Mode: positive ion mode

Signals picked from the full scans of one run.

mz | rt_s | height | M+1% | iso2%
496.484 | 1017 | 2.9e1 | - | -
626.532 | 1017 | 2.3e1 | - | -
111.017 | 1017 | 1.8e1 | - | -
581.578 | 1017 | 4.5e1 | - | -
399.322 | 1017 | 3.3e1 | - | -
572.518 | 1017 | 3.1e1 | - | -
510.496 | 1017 | 3.0e1 | - | -
599.517 | 1017 | 2.5e1 | - | -
327.249 | 1017 | 2.2e1 | - | -
529.446 | 1017 | 1.8e1 | - | -
424.371 | 1017 | 1.2e1 | - | -
596.615 | 1018 | 4.9e1 | - | -
563.522 | 1018 | 3.7e1 | - | -
702.679 | 1018 | 3.6e1 | - | -
534.506 | 1018 | 3.3e1 | - | -
672.642 | 1018 | 3.1e1 | - | -
565.545 | 1018 | 3.8e1 | - | -
692.696 | 1018 | 3.4e1 | - | -
640.608 | 1018 | 3.2e1 | - | -
765.505 | 1018 | 3.0e1 | - | -
583.593 | 1018 | 2.7e1 | - | -
657.595 | 1018 | 2.4e1 | - | -
528.547 | 1018 | 1.9e1 | - | -
124.089 | 1018 | 1.5e1 | - | -
715.682 | 1018 | 1.4e1 | - | -
399.311 | 1019 | 2.4e1 | - | -
760.605 | 1019 | 1.0e1 | - | -
621.596 | 1019 | 4.1e1 | - | -
642.583 | 1019 | 3.1e1 | - | -
649.639 | 1020 | 3.3e1 | - | -
691.519 | 1020 | 2.1e1 | - | -
543.445 | 1020 | 2.1e1 | - | -
402.295 | 1020 | 1.0e1 | - | -
611.635 | 1020 | 3.1e1 | - | -
585.522 | 1020 | 2.3e1 | - | -
340.136 | 1020 | 1.9e1 | - | -
616.565 | 1021 | 4.7e1 | - | -
571.486 | 1021 | 2.0e1 | - | -
612.651 | 1021 | 1.6e1 | - | -
528.408 | 1021 | 1.4e1 | - | -
662.655 | 1021 | 5.3e1 | - | -
339.791 | 1021 | 3.1e1 | - | -
544.481 | 1021 | 2.3e1 | - | -
486.498 | 1021 | 9.1e0 | - | -
401.292 | 1022 | 5.1e1 | - | -
522.496 | 1022 | 4.7e1 | - | -
619.601 | 1022 | 4.7e1 | - | -
491.435 | 1022 | 1.3e1 | - | -
551.536 | 1022 | 4.5e1 | - | -
146.980 | 1022 | 4.1e1 | - | -
535.492 | 1022 | 3.5e1 | - | -
445.315 | 1022 | 3.2e1 | - | -
570.482 | 1022 | 3.2e1 | - | -
533.477 | 1022 | 2.7e1 | - | -
706.723 | 1022 | 2.5e1 | - | -
555.569 | 1022 | 2.3e1 | - | -
473.348 | 1022 | 2.1e1 | - | -
419.307 | 1022 | 2.0e1 | - | -
707.518 | 1022 | 2.0e1 | - | -
722.744 | 1022 | 1.8e1 | - | -
527.410 | 1022 | 1.6e1 | - | -
102.078 | 1022 | 1.1e1 | - | -
607.587 | 1023 | 5.4e1 | - | -
638.655 | 1023 | 5.1e1 | - | -
652.675 | 1023 | 4.6e1 | - | -
577.543 | 1023 | 4.6e1 | - | -
575.527 | 1023 | 3.7e1 | - | -
103.956 | 1023 | 2.5e1 | - | -
102.090 | 1023 | 2.1e1 | - | -
701.539 | 1023 | 1.2e1 | - | -
658.613 | 1023 | 4.8e1 | - | -
615.560 | 1023 | 4.1e1 | - | -
670.629 | 1023 | 3.9e1 | - | -
655.612 | 1023 | 2.9e1 | - | -
371.278 | 1023 | 2.8e1 | - | -
702.554 | 1023 | 2.0e1 | - | -
555.449 | 1023 | 1.8e1 | - | -
639.679 | 1023 | 1.8e1 | - | -
534.496 | 1024 | 5.4e1 | - | -
658.626 | 1024 | 4.9e1 | - | -
273.165 | 1024 | 2.5e1 | - | -
529.442 | 1024 | 2.4e1 | - | -
497.488 | 1024 | 1.8e1 | - | -
553.552 | 1024 | 4.5e1 | - | -
523.492 | 1024 | 4.4e1 | - | -
572.486 | 1024 | 4.0e1 | - | -
521.477 | 1024 | 3.4e1 | - | -
684.638 | 1024 | 3.4e1 | - | -
559.485 | 1024 | 3.1e1 | - | -
691.678 | 1024 | 2.8e1 | - | -
414.285 | 1024 | 2.5e1 | - | -
703.687 | 1024 | 2.4e1 | - | -
158.964 | 1024 | 2.1e1 | - | -
380.336 | 1024 | 1.8e1 | - | -
589.543 | 1025 | 5.1e1 | - | -
609.610 | 1025 | 5.0e1 | - | -
621.617 | 1025 | 4.9e1 | - | -
647.615 | 1025 | 4.7e1 | - | -
549.508 | 1025 | 4.5e1 | - | -
539.539 | 1025 | 4.1e1 | - | -
640.564 | 1025 | 3.5e1 | - | -
663.463 | 1025 | 3.2e1 | - | -
583.480 | 1025 | 1.9e1 | - | -
468.437 | 1025 | 1.7e1 | - | -
656.605 | 1025 | 4.5e1 | - | -
313.238 | 1025 | 3.4e1 | - | -
102.127 | 1025 | 3.3e1 | - | -
217.106 | 1025 | 3.0e1 | - | -
698.658 | 1025 | 2.7e1 | - | -
707.494 | 1025 | 2.0e1 | - | -
408.366 | 1025 | 1.4e1 | - | -
734.764 | 1025 | 1.4e1 | - | -
635.623 | 1026 | 5.1e1 | - | -
642.589 | 1026 | 4.6e1 | - | -
633.613 | 1026 | 4.4e1 | - | -
570.592 | 1026 | 3.9e1 | - | -
520.479 | 1026 | 3.3e1 | - | -
482.442 | 1026 | 2.9e1 | - | -
103.959 | 1026 | 2.8e1 | - | -
541.546 | 1026 | 2.6e1 | - | -
505.449 | 1026 | 2.4e1 | - | -
542.564 | 1026 | 2.2e1 | - | -
331.208 | 1026 | 1.6e1 | - | -
539.526 | 1026 | 4.4e1 | - | -
546.487 | 1026 | 3.1e1 | - | -
683.610 | 1026 | 2.8e1 | - | -
509.478 | 1026 | 2.6e1 | - | -
466.429 | 1026 | 2.6e1 | - | -
623.643 | 1027 | 5.2e1 | - | -
357.264 | 1027 | 4.9e1 | - | -
522.506 | 1027 | 4.8e1 | - | -
659.597 | 1027 | 4.0e1 | - | -
704.703 | 1027 | 3.6e1 | - | -
693.689 | 1027 | 2.7e1 | - | -
492.451 | 1027 | 2.3e1 | - | -
486.489 | 1027 | 9.1e0 | - | -
639.660 | 1027 | 3.0e1 | - | -
720.735 | 1027 | 2.5e1 | - | -
555.582 | 1027 | 2.1e1 | - | -
229.140 | 1027 | 1.2e1 | - | -
105.953 | 1027 | 1.0e1 | - | -
563.532 | 1028 | 4.8e1 | - | -
637.635 | 1028 | 3.9e1 | - | -
585.512 | 1028 | 3.3e1 | - | -
733.555 | 1028 | 2.4e1 | - | -
380.344 | 1028 | 2.2e1 | - | -
394.353 | 1028 | 1.8e1 | - | -
690.686 | 1028 | 4.6e1 | - | -
419.315 | 1028 | 4.3e1 | - | -
625.651 | 1028 | 3.8e1 | - | -
645.617 | 1028 | 3.2e1 | - | -
273.169 | 1028 | 3.0e1 | - | -
327.249 | 1028 | 1.9e1 | - | -
464.416 | 1028 | 1.7e1 | - | -
643.593 | 1029 | 3.3e1 | - | -
730.717 | 1029 | 2.6e1 | - | -
488.372 | 1029 | 1.9e1 | - | -
557.450 | 1029 | 1.8e1 | - | -
399.310 | 1029 | 4.4e1 | - | -
587.522 | 1029 | 3.6e1 | - | -
445.320 | 1029 | 3.5e1 | - | -
753.541 | 1029 | 2.7e1 | - | -
673.629 | 1029 | 2.7e1 | - | -
623.526 | 1029 | 2.5e1 | - | -
694.729 | 1029 | 2.1e1 | - | -
501.396 | 1029 | 2.0e1 | - | -
561.509 | 1030 | 4.5e1 | - | -
522.496 | 1030 | 4.3e1 | - | -
665.670 | 1030 | 4.1e1 | - | -
670.629 | 1030 | 4.1e1 | - | -
702.687 | 1030 | 3.7e1 | - | -
391.292 | 1030 | 2.9e1 | - | -
331.202 | 1030 | 1.7e1 | - | -
844.626 | 1030 | 3.4e1 | - | -
546.498 | 1030 | 3.3e1 | - | -
721.579 | 1030 | 3.1e1 | - | -
707.515 | 1030 | 2.9e1 | - | -
1348.898 | 1030 | 2.3e1 | - | -
105.957 | 1030 | 1.2e1 | - | -
635.633 | 1031 | 4.8e1 | - | -
686.672 | 1031 | 3.8e1 | - | -
657.598 | 1031 | 2.7e1 | - | -
420.337 | 1031 | 1.5e1 | - | -
215.123 | 1031 | 1.2e1 | - | -
422.314 | 1031 | 1.1e1 | - | -
112.089 | 1031 | 9.1e0 | - | -
651.657 | 1031 | 5.1e1 | - | -
704.697 | 1031 | 3.5e1 | - | -
525.511 | 1031 | 3.2e1 | - | -
496.491 | 1031 | 2.8e1 | - | -
687.658 | 1031 | 2.4e1 | - | -
500.527 | 1031 | 2.3e1 | - | -
683.640 | 1031 | 1.7e1 | - | -
136.023 | 1031 | 1.7e1 | - | -
549.518 | 1032 | 4.5e1 | - | -
613.544 | 1032 | 3.4e1 | - | -
659.620 | 1032 | 3.3e1 | - | -
438.379 | 1032 | 2.6e1 | - | -
845.643 | 1032 | 2.5e1 | - | -
733.517 | 1032 | 2.5e1 | - | -
